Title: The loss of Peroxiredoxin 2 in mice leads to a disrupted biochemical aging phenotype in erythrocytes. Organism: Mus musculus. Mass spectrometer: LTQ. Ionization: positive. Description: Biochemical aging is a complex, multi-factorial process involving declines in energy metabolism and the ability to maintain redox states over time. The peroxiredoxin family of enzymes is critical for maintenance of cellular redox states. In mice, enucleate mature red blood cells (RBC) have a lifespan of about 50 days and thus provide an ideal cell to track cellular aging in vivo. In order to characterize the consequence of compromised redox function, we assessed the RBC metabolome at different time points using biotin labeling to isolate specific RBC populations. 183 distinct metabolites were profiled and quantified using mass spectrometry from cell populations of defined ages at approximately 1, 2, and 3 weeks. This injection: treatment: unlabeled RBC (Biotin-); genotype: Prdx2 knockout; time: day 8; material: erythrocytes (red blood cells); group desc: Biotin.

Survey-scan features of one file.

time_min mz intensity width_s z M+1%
6.14 810.7 2.2e5 2 - -
6.15 176.0 1.1e5 6 - -
6.16 784.5 9.7e5 6 1 51
6.16 394.4 1.1e5 4 - -
6.19 689.4 8.0e4 3 1 35
6.20 411.9 2.2e5 5 - -
6.21 180.7 1.3e6 8 - -
6.21 186.9 1.2e5 8 - -
6.21 359.3 3.3e5 6 1 26
6.21 806.5 2.9e5 6 - -
6.21 417.4 2.7e5 2 - -
6.21 805.4 2.0e5 4 - -
6.21 812.1 1.6e5 4 - -
6.21 826.5 1.4e5 1 1 53
6.21 418.4 1.3e5 2 - -
6.21 431.3 1.2e5 2 - -
6.21 426.2 8.4e4 3 - -
6.21 796.4 8.1e4 4 1 82
6.21 413.0 7.6e4 4 1 42
6.22 194.8 3.9e5 9 - -
6.23 148.9 5.5e5 8 - -
6.23 355.2 1.9e5 21 - -
6.23 423.0 1.2e5 2 1 32
6.24 198.8 3.5e5 18 - -
6.24 441.3 9.6e4 5 1 47
6.24 419.0 1.4e6 4 1 28
6.24 435.1 2.5e5 4 - -
6.24 852.6 2.0e5 4 - -
6.24 434.3 1.4e5 5 - -
6.24 101.2 1.0e5 17 - -
6.24 163.0 8.3e4 10 - -
6.25 200.8 1.6e5 8 - -
6.25 858.9 8.2e4 3 - -
6.25 302.6 8.2e4 8 - -
6.25 792.4 7.9e4 5 1 58
6.25 860.1 7.6e4 4 1 32
6.25 764.3 2.6e5 4 1 49
6.25 180.1 2.3e5 10 - -
6.25 204.1 1.5e5 4 - -
6.25 155.0 8.5e4 14 - -
6.26 354.2 8.8e5 21 - -
6.26 810.6 2.9e5 2 - -
6.26 433.4 1.0e5 4 - -
6.26 826.8 8.7e4 2 - -
6.26 805.7 7.6e4 4 - -
6.27 854.5 2.2e5 4 1 34
6.27 828.5 1.1e5 6 - -
6.27 825.6 8.4e4 4 - -
6.27 164.9 5.6e5 5 1 17
6.27 435.6 4.2e5 4 1 21
6.27 829.4 1.3e5 4 1 85
6.28 196.8 2.6e5 16 - -
6.28 477.9 1.1e5 5 1 41
6.30 102.2 4.3e5 14 1 9
6.30 198.0 1.7e5 20 - -
6.30 204.1 1.1e5 6 - -
6.30 130.2 7.5e4 5 - -
6.31 200.0 1.1e5 12 - -
6.31 174.1 8.0e4 14 - -
6.32 246.1 9.5e4 4 - -
6.33 229.1 7.4e4 4 - -
6.33 172.1 9.1e4 5 - -
6.33 202.0 7.5e4 16 - -
6.36 152.1 1.0e5 40 - -
6.36 336.8 1.2e5 7 1 26
6.36 124.1 8.5e4 35 - -
6.38 195.7 1.2e6 11 - -
6.38 164.0 2.3e5 20 - -
6.40 185.1 9.9e4 24 - -
6.40 168.1 9.7e4 45 - -
6.40 150.1 8.4e4 22 - -
6.40 135.1 1.8e5 18 - -
6.40 324.3 9.3e4 23 - -
6.41 151.1 2.0e5 29 - -
6.41 193.9 1.2e5 18 - -
6.45 209.8 1.7e5 26 - -
6.51 182.0 1.1e5 37 - -
6.57 195.2 1.5e5 12 - -
7.25 148.1 1.2e5 2 - -
7.29 148.1 9.0e4 3 - -
